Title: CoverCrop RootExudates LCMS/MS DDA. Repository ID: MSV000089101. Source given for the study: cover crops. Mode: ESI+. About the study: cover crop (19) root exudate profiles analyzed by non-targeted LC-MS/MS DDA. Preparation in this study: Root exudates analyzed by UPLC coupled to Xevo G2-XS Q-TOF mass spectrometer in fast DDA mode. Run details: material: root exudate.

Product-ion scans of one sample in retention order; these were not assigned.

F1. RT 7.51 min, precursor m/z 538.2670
89.0657 69
93.0730 38
121.1056 37
140.0676 36
169.1008 30
251.0777 35
332.1872 35
359.1981 32
437.2372 100
453.3322 45
465.3535 46
491.2891 71
498.2607 44
521.2652 32

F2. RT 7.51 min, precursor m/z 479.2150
112.0171 31
113.0647 28
195.0696 76
277.1374 41
299.2154 37
308.1528 100
328.1018 27
374.2767 35
377.1996 41
380.7947 27
398.1417 31
401.2547 36
430.1718 25
438.1510 25

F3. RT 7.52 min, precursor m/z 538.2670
169.1578 36
207.1266 53
244.1085 36
273.1410 42
331.2076 50
416.1564 51
423.1991 37
438.0615 44
476.2135 40
492.2746 55
509.2566 69
509.2744 36
520.3090 47
523.2751 100

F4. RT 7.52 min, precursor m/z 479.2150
107.0861 51
254.2189 73
308.1457 100
322.2488 49
349.2100 52
365.1392 70
367.2543 70
391.1808 85
397.0741 83
415.2537 92
416.3232 51
421.0576 54
461.3172 92
471.2568 65

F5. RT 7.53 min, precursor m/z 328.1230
98.9813 27
98.9865 100
98.9919 24
99.0462 11
131.0920 17
154.0249 16
173.0605 17
188.0839 20
204.0962 14
235.1852 18
256.1095 17
301.1425 13
310.2610 17
311.2599 14

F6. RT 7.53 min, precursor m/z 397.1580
110.0366 45
110.0438 15
123.0428 24
207.0704 7
209.0754 8
210.0831 14
210.0926 8
210.1547 8
211.0957 30
240.1998 8
354.1481 7
357.1675 100
357.2233 9
369.1738 8

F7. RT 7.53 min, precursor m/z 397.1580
110.0334 60
123.0400 20
209.0795 35
210.0969 15
211.0933 18
211.1073 18
240.1930 80
240.2047 90
241.1893 18
241.2025 54
241.2125 54
242.2022 27
357.1704 100
357.2079 25

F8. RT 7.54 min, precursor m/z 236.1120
91.0556 10
123.0838 5
127.0494 5
137.0978 4
163.0549 4
192.1285 5
203.0869 4
204.0841 4
205.0952 7
213.0571 4
220.1043 6
221.1225 100
222.1232 11
234.1252 4

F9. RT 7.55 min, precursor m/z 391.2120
93.0729 19
114.0919 38
134.1112 24
161.1444 21
162.0634 22
164.0728 20
180.0649 48
184.1712 24
208.0623 50
209.0408 35
226.0725 100
293.1584 19
346.2090 30
374.1963 40

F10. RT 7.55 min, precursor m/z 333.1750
117.0693 64
137.0506 41
140.9882 50
158.0173 56
171.1151 39
228.1438 38
235.2233 100
250.1842 53
252.1441 56
258.0893 55
271.0967 45
273.1446 38
316.2283 38
318.0451 38

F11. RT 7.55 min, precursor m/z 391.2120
114.0896 29
114.0978 15
147.0426 12
162.0529 27
180.0653 100
180.0755 29
191.0332 11
191.0443 17
208.0591 49
209.0481 58
209.0635 15
210.0786 22
226.0699 36
328.1861 17

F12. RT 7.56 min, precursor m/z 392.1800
121.0991 16
149.1308 17
162.0593 16
163.0423 14
180.0666 100
181.0712 19
191.0354 32
208.0619 20
208.0693 14
209.0349 23
209.0491 50
217.0866 10
226.0747 35
299.1968 10

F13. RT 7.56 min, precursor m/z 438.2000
131.0928 3
172.1839 4
192.0379 7
203.1402 4
269.1912 4
366.1951 3
381.1897 3
382.1896 6
394.2011 100
394.2178 22
395.1999 14
395.2163 8
397.0996 3
421.2133 5

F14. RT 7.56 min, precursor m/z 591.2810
112.0899 66
134.0446 65
268.1737 60
275.1553 57
447.2292 100
452.2482 60
462.3150 57
465.2480 68
468.5396 62
494.4657 58
509.8608 66
530.4442 74
573.2061 65
583.3182 62

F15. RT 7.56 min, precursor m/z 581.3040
205.0383 24
222.1167 25
343.1500 30
399.2176 20
426.0578 23
452.4868 20
457.2510 32
468.1588 25
526.6180 20
537.9002 100
538.3719 27
552.3242 87
553.8116 22
573.8093 20

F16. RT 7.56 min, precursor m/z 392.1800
107.0847 19
121.1020 24
162.0517 26
162.0591 31
164.0710 18
180.0613 59
180.0709 51
180.0792 25
191.0293 19
191.0392 20
208.0650 20
209.0440 100
226.0787 24
328.1844 24

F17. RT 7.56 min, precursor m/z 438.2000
161.1398 2
182.1703 2
192.0259 6
233.1244 3
296.9374 2
353.1844 2
382.1766 3
382.2035 4
394.2012 100
395.1850 6
395.2065 18
395.2193 9
411.6876 3
421.2087 4

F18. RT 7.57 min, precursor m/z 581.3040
168.0796 9
207.0599 10
223.1481 10
280.1018 8
407.0298 10
444.6700 7
451.3046 12
501.2860 11
510.1863 8
540.2389 8
545.1357 7
545.3090 9
573.8121 9
581.3038 100

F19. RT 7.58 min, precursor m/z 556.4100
155.8546 56
179.0759 58
230.0548 55
410.6841 56
446.2553 84
452.2322 82
459.1650 100
463.2624 62
492.2938 69
501.0628 76
502.2983 63
520.2942 72
528.2792 82
528.7678 58

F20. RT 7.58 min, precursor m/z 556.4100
155.0809 94
167.1095 44
177.1033 44
207.1011 100
284.0850 49
284.1152 45
294.1487 39
331.1740 44
405.1670 54
449.0923 44
485.2408 54
514.2819 40
516.0478 100
539.2766 49

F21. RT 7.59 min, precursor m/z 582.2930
189.1247 73
190.1255 39
264.0964 56
316.1541 44
452.8569 40
476.1746 39
479.0452 40
496.2402 39
502.3124 41
522.3101 41
543.2624 100
570.3255 44
573.2938 89
573.7836 39

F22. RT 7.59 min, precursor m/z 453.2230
159.0825 36
175.1104 53
209.0468 27
221.1212 51
259.1248 30
275.1669 27
353.2299 52
367.1053 36
371.1352 53
371.2479 37
372.2271 29
377.2384 43
394.1693 27
413.1870 100

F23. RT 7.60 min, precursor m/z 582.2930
133.0890 40
163.0758 55
332.9679 75
429.1050 88
441.2931 63
444.1722 48
469.1636 45
500.0226 43
507.3274 38
519.2064 38
534.3351 100
543.1448 46
573.3048 89
574.8054 58

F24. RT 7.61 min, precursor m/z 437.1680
173.0994 12
178.9878 11
209.0840 32
217.9304 12
227.0676 11
298.1730 11
303.1206 11
314.1032 17
339.2090 19
341.2275 11
352.2142 20
397.1519 24
409.2334 12
437.1650 100

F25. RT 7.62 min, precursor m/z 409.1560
91.0601 30
93.0780 35
159.0361 40
203.1332 100
279.1999 30
281.1454 33
325.1227 42
328.1742 35
351.1693 44
365.1979 34
368.2083 66
369.2115 79
381.1595 55
392.2745 33

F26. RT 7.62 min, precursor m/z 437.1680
68.0523 48
96.0928 28
242.1444 26
330.6867 27
332.1436 36
373.2377 33
394.3136 28
397.1734 100
397.2071 29
402.3286 36
419.1028 55
420.1581 28
420.2444 42
421.1613 36

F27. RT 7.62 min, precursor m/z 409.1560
153.0980 21
168.1788 38
212.0766 32
221.1084 22
223.0316 21
228.0319 40
276.0785 22
280.1413 32
321.2286 62
351.2094 25
369.2137 100
373.2103 68
377.1588 23
382.1599 64

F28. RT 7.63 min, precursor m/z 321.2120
107.0825 66
107.0904 41
119.0867 30
123.0790 49
133.0989 39
135.0730 28
135.0814 94
191.1447 64
275.2404 87
276.2398 39
303.2087 34
303.2336 100
303.2473 43
321.2081 29

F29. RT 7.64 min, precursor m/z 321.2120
79.0512 83
107.0872 88
119.0906 92
121.1009 99
123.0776 94
123.1140 78
135.0859 100
137.1404 83
147.1198 67
149.1362 87
152.1246 68
175.1495 91
179.1455 81
186.1006 67

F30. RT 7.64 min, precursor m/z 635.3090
179.1519 19
204.9375 18
286.1849 18
298.9970 21
356.2227 25
391.1875 20
394.2116 30
471.2462 28
489.1221 23
513.3105 26
555.7286 23
580.2735 100
591.3020 19
599.1317 23

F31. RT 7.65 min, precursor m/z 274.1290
88.0843 68
105.0678 74
117.0686 49
131.0863 77
135.0968 49
160.1171 71
162.0948 56
204.0955 63
205.0919 52
214.1570 60
215.0908 66
217.1031 62
231.0975 62
241.1111 100

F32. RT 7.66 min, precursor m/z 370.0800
122.0363 57
137.0565 45
179.0701 45
193.0795 64
200.1539 42
205.0821 44
237.1569 74
243.0618 40
270.2459 45
295.1655 100
311.1187 51
325.1316 49
329.2047 45
352.3020 50

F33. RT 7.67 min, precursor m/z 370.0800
91.0572 91
119.0791 91
133.8833 67
139.0380 56
179.1300 68
227.2048 100
253.0948 61
254.2497 87
283.1551 85
311.1259 90
311.1379 58
330.2143 57
338.1049 85
353.1836 57

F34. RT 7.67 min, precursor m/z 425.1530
248.1462 11
284.0075 9
291.1234 11
297.7223 13
310.1444 10
321.1253 10
343.1348 10
351.1420 100
351.1630 13
352.1393 13
365.1198 11
365.1482 16
393.1479 33
397.1485 10

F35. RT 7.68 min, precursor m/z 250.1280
95.0881 3
135.1150 3
135.1227 3
163.1214 4
179.0953 4
221.1175 10
221.1269 5
222.1280 24
222.1396 6
223.1250 4
223.1403 5
234.1268 7
235.1354 100
236.1448 9

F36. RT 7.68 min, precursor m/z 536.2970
144.0548 12
158.0409 13
252.1859 12
290.2438 16
292.1857 40
292.1949 100
362.1791 16
382.1048 13
407.7367 13
410.2536 27
495.2748 23
514.2947 23
519.2079 17
519.2921 17

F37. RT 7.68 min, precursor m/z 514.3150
97.1062 20
124.1063 40
151.0421 13
152.1067 100
171.1056 14
179.1865 14
227.1288 19
245.1349 27
252.1910 31
252.2034 55
270.2061 22
326.2301 19
452.3095 12
497.3546 31

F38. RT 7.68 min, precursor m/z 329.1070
112.9860 51
135.1185 58
146.0050 39
149.0276 49
151.0764 39
197.0846 45
204.9789 39
219.0216 45
231.1228 63
235.1416 42
237.1199 73
247.1430 39
311.1306 42
312.2723 100

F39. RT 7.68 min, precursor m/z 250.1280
91.0593 7
119.0856 6
135.0870 9
145.1062 8
151.0133 9
220.1157 16
221.1212 27
221.1341 11
222.1172 9
222.1288 23
222.1412 6
234.1327 15
235.1333 100
235.1448 59

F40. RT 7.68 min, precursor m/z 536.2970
126.1267 20
177.0897 20
229.0491 20
292.1867 100
330.1324 20
348.2133 42
387.7599 21
395.3122 32
413.8054 29
416.0737 29
428.2251 36
437.2173 23
474.2628 22
476.2666 25

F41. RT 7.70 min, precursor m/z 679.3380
133.0893 36
178.1259 36
303.1511 46
373.2038 54
387.1000 49
418.9156 37
420.0394 34
435.2217 63
515.0549 37
527.7266 42
563.2961 36
569.1635 53
581.2523 40
589.2055 100

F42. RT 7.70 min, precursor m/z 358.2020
111.0058 14
129.0186 100
129.0290 20
139.0008 8
139.0086 12
175.0254 11
183.0677 8
185.0823 9
220.0806 8
232.1281 9
234.1161 8
252.0853 12
318.2715 16
340.2765 16

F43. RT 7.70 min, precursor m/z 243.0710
77.0392 23
91.0526 3
105.0336 100
106.0383 4
117.0737 3
128.0614 3
129.0698 4
141.0687 5
141.0773 2
143.0867 4
154.0792 6
169.1053 3
173.0603 10
179.0865 3

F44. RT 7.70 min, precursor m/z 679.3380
283.0553 66
289.1833 100
301.2315 89
329.1146 68
373.2033 61
420.1413 80
435.2257 77
537.3248 77
539.1591 57
543.2886 64
598.1876 80
638.2571 68
662.3563 95
671.9639 75

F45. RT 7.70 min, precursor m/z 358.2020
111.0107 28
129.0183 100
139.0014 21
139.0070 51
157.0173 9
162.0508 10
183.0561 7
185.0811 37
193.0311 10
259.1252 9
276.1383 10
278.1997 9
330.2899 11
342.2034 24

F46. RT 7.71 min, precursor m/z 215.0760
81.0703 12
91.0561 23
105.0355 20
109.0637 9
128.0623 46
129.0693 29
137.0605 11
141.0701 100
142.0748 11
143.0869 24
153.0697 21
154.0776 88
169.1032 23
179.0877 10

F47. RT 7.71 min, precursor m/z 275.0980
77.0393 10
105.0337 100
106.0414 2
109.0687 2
137.0604 22
141.0691 2
143.0853 6
154.0775 3
169.1024 12
171.1168 2
173.0626 5
179.0867 3
197.1001 2
215.1096 5

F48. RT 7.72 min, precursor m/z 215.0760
91.0539 31
115.0557 16
117.0726 9
128.0628 58
129.0696 37
141.0704 98
142.0757 16
143.0875 19
153.0692 20
154.0780 100
155.0822 15
169.1017 20
179.0855 10
181.0632 10

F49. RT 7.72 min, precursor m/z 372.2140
81.0761 4
251.1522 4
331.1385 12
331.1492 4
355.2005 100
356.2101 22
357.2157 7

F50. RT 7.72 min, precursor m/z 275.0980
77.0391 10
105.0339 100
106.0360 5
137.0585 14
137.0667 7
141.0709 3
143.0835 3
143.0920 2
169.1011 11
173.0578 3
179.0867 2
187.1106 3
197.0968 3
215.1075 4

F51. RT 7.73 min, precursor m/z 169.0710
91.0527 4
115.0553 49
116.0562 7
127.0516 7
128.0591 19
128.0668 14
129.0716 6
141.0703 62
152.0584 5
152.0665 9
153.0695 100
154.0773 97
155.0819 11
165.0785 5

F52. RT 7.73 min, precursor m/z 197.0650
115.0562 22
128.0606 12
129.0706 31
141.0723 100
152.0582 17
153.0647 34
153.0742 63
154.0805 100
169.1007 11
177.0771 11
178.0773 55
179.0865 48
181.0648 63
182.0726 84

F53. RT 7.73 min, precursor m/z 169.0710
91.0545 5
115.0503 17
115.0567 49
116.0598 5
127.0515 6
127.0604 4
128.0631 48
129.0695 11
141.0706 74
142.0744 13
152.0639 23
153.0711 100
154.0776 68
155.0801 7

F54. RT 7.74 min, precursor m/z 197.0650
71.0533 22
127.0535 19
129.0729 29
141.0660 34
141.0783 28
153.0708 100
153.0790 27
154.0795 72
178.0786 40
179.0865 43
180.0878 19
181.0621 35
182.0753 40
183.0700 22

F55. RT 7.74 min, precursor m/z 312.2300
142.9751 56
147.9918 54
174.1292 54
194.1092 52
253.1421 100
254.1875 68
266.1568 58
281.1304 56
281.1444 53
297.2441 59

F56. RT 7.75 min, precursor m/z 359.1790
68.9965 8
111.0060 13
129.0185 74
130.0214 6
139.0031 100
157.0161 33
185.0836 7
185.0917 6
215.1793 5
241.1272 6
243.2157 5
273.1251 5
300.1339 5
323.2179 8

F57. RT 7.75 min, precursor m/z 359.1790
111.0082 42
112.0135 9
123.1209 17
129.0162 43
129.0219 44
139.0002 67
139.0072 100
140.0071 16
157.0088 15
157.0156 21
211.0622 9
274.2168 11
278.1060 9
291.0543 9

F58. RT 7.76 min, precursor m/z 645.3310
221.1325 72
263.1328 44
265.1568 59
370.0825 41
408.2232 81
481.2738 49
513.2318 44
545.3260 44
550.2963 46
588.2795 100
600.2850 71
616.8206 54
617.3443 55
619.1523 74

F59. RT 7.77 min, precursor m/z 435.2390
96.0541 26
110.1022 34
134.1064 54
135.1255 26
175.0376 26
217.1228 31
219.1188 34
235.1348 40
297.1462 100
308.2683 28
333.2486 27
389.1342 28
417.0620 41
419.2430 43

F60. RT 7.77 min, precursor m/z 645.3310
109.1006 23
125.0352 23
148.0944 27
159.1164 25
207.0698 23
267.1762 25
411.1702 25
540.7998 21
542.1021 36
565.0200 36
616.8265 23
627.2453 33
628.3353 100
636.8326 27

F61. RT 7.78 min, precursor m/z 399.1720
225.0705 3
267.1204 3
271.0800 5
271.0894 3
281.1418 2
283.1154 5
283.1371 2
297.1329 2
327.1439 100
328.1330 6
328.1479 10
343.1330 6
343.1450 6
359.1440 2

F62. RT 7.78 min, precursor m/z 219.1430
91.0526 8
93.0708 9
105.0686 7
119.0879 17
121.1017 33
131.0872 10
133.1024 16
141.0093 8
148.0475 9
159.0790 17
161.0923 8
161.1305 17
173.1036 11
203.1452 100

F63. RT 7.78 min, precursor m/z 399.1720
149.0637 2
197.0846 2
225.0742 1
233.0951 2
267.1120 1
267.1268 3
271.0755 7
271.0891 4
281.1326 3
281.1438 3
297.1476 2
327.1408 100
328.1467 11
343.1388 7

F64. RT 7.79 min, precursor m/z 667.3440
207.0682 42
215.0926 78
245.1122 20
255.0944 19
453.1082 28
453.1247 100
454.1189 20
454.1380 20
459.1772 16
493.1551 31
509.3495 21
516.2516 28
522.1738 20
629.3342 16

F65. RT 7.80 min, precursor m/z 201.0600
105.0327 10
115.0561 65
116.0610 14
127.0575 18
128.0618 28
129.0706 91
141.0680 14
142.0769 29
153.0713 100
154.0757 22
154.0838 22
155.0868 87
156.0906 17
159.0200 9

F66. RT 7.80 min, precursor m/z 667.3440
125.0387 4
215.0904 3
265.1049 14
265.1183 6
349.2026 5
453.1112 7
453.1535 3
454.1316 10
506.9550 3
608.6980 3
618.7667 7
624.7797 3
638.3434 3
667.3526 100

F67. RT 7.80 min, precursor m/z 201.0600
77.0407 14
91.0539 32
105.0345 10
115.0538 45
115.0600 17
127.0551 31
128.0626 51
129.0688 76
142.0763 18
142.0846 13
153.0693 80
154.0759 48
155.0860 100
156.0922 13

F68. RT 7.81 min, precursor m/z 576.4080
85.0328 70
162.0503 86
168.0909 60
177.1287 82
291.1206 95
295.1501 100
297.2155 70
303.1610 58
394.2273 75
427.2307 77
483.1645 67
505.3449 79
508.7036 79
559.4227 61

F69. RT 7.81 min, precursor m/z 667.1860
207.0613 22
215.0916 27
247.0631 17
265.1040 49
265.1123 22
287.0005 28
398.2273 23
453.1161 100
453.1340 34
539.1214 27
625.8230 18
626.3426 55
645.8538 22
649.1422 20

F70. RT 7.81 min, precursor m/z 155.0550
77.0376 11
115.0507 11
115.0571 33
116.0633 7
126.0520 7
127.0487 15
127.0585 100
128.0594 23
128.0696 16
129.0697 36
152.0628 44
153.0634 19
153.0718 73
155.0579 6

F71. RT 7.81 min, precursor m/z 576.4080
133.1070 82
292.9684 50
295.1454 64
349.2050 55
373.2812 61
457.1633 51
499.1717 51
505.8069 100
508.2377 61
534.3702 61
535.2944 82
555.2918 68
559.0991 59
559.3318 51

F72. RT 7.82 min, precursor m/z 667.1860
121.0316 19
149.0246 16
215.0841 47
215.0953 26
265.1147 53
305.1062 38
403.0866 18
453.1139 100
454.1473 23
547.1320 17
586.2988 17
627.2245 20
641.8658 16
649.3005 18

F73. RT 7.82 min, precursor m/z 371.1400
136.0611 7
140.9934 6
177.0897 10
179.1009 6
190.0191 6
229.1268 12
289.1134 100
289.1251 33
290.1041 6
290.1171 6
290.1577 9
330.1362 7
338.0952 6
346.0679 6

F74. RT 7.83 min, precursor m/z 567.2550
130.0459 1
149.0213 2
266.2091 1
295.1325 100
296.1400 9
296.1552 5
297.1263 2
329.1066 1
444.1709 2
471.3389 3
505.3274 2
549.2668 2
557.8174 1
565.5533 1

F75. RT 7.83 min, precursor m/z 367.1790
59.0534 71
105.0707 49
177.0912 47
189.1018 40
195.1082 70
205.1613 48
215.0507 36
219.0764 40
235.1383 35
243.0658 33
265.0638 42
267.1988 100
286.1670 45
293.1746 38

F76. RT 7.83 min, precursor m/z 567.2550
144.0534 2
193.1285 2
295.1316 100
296.1295 6
296.1459 7
334.1002 3
362.2356 2
411.2502 2
446.1990 5
455.2459 2
468.2338 2
523.3094 2
527.2462 2
527.3164 2

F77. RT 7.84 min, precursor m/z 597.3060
211.1013 24
359.2212 28
367.2358 28
409.2201 100
410.2388 21
411.9190 26
432.3194 26
437.2150 33
437.2250 69
471.1635 21
511.1120 39
551.2404 26
557.1659 46
557.3346 23

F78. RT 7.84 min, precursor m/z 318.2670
58.0697 9
71.0882 7
88.0807 6
118.0862 9
149.0906 6
203.1412 6
243.1163 7
255.1250 8
255.2128 6
259.1323 6
270.2799 100
270.2932 54
271.2877 15
300.2873 6

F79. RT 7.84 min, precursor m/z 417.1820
91.0606 4
95.0860 3
114.0947 3
173.1357 4
196.1120 4
207.1423 3
220.0369 4
222.1004 6
289.1172 100
312.1033 4
331.2148 7
335.1467 6
357.2581 4
397.8887 5

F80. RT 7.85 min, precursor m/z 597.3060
178.9755 21
211.0956 27
263.1748 23
295.1307 20
298.1884 19
327.2351 19
387.2571 25
409.2177 100
410.2245 41
437.2149 58
437.2336 35
518.6734 21
557.1638 45
580.4329 22

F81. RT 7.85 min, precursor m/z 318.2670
81.0703 13
95.0893 13
150.0889 12
171.1223 12
192.1443 15
229.1992 12
263.1436 23
270.2780 100
271.2804 23
275.0700 19
277.1301 12
277.1530 15
282.2811 12
300.1931 14

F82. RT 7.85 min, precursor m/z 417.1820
175.1129 3
193.1226 4
234.0663 6
238.1820 7
261.7691 4
269.0467 3
273.1611 6
289.1162 100
290.1182 7
336.1864 7
366.1925 5
377.1923 6
377.2285 7
399.2739 6

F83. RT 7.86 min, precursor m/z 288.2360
91.0562 34
117.0328 100
123.1231 23
139.0865 28
148.1176 38
160.0832 49
160.0977 46
161.1183 30
165.0235 24
173.0655 37
175.1265 37
179.1271 26
197.1440 45
244.2019 30

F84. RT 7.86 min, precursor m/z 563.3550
100.1089 49
119.0871 48
143.0854 46
214.1264 46
216.9458 77
263.0946 54
265.1116 100
290.1207 57
291.1191 46
309.2565 77
314.1890 54
439.7181 52
441.9586 59
452.7426 57

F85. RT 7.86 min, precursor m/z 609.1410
207.0666 23
229.0465 100
229.0620 27
237.1657 10
265.1057 17
331.1365 10
395.0877 19
435.1056 33
436.1135 10
486.1120 13
561.7582 12
569.2795 11
587.8926 11
592.4037 10

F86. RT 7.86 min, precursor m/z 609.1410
207.0701 29
229.0414 100
229.0488 52
237.0759 33
359.0809 39
395.0768 23
413.1165 30
435.1049 69
435.1169 20
435.1403 42
436.1201 19
532.3713 21
568.2829 30
604.6370 25

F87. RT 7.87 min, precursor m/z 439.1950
95.0531 55
95.0846 89
107.0693 55
123.0900 70
143.0585 56
173.0993 73
185.0715 53
245.0459 63
258.1526 84
299.1987 63
359.2828 94
363.1825 56
399.2111 100
422.2338 61

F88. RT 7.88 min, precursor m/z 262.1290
92.0584 16
124.9981 10
129.0673 16
140.0402 16
143.0816 13
156.0959 39
161.0419 10
206.0975 11
232.1111 98
233.1182 39
233.1293 14
246.1261 43
247.1366 100
248.1394 10

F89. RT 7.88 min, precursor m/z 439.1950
95.0439 34
178.1229 69
183.0601 35
220.0975 36
256.1767 35
262.1484 41
280.1650 36
350.1371 39
358.9494 39
359.1241 71
382.2190 51
399.1923 50
399.2086 64
411.1950 100

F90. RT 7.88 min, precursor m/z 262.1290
105.0375 7
147.0843 7
149.0480 4
157.1080 6
220.9803 6
232.1152 47
233.1159 15
233.1265 15
234.1256 4
235.1442 4
246.1321 17
247.1137 4
247.1378 100
248.1376 9

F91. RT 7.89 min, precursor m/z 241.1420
83.0138 10
133.0764 12
135.0822 16
159.0222 34
167.0671 10
167.0898 31
185.1420 15
186.0934 31
200.1025 67
200.1123 100
205.0944 12
209.1315 24
212.1064 31
212.1212 11
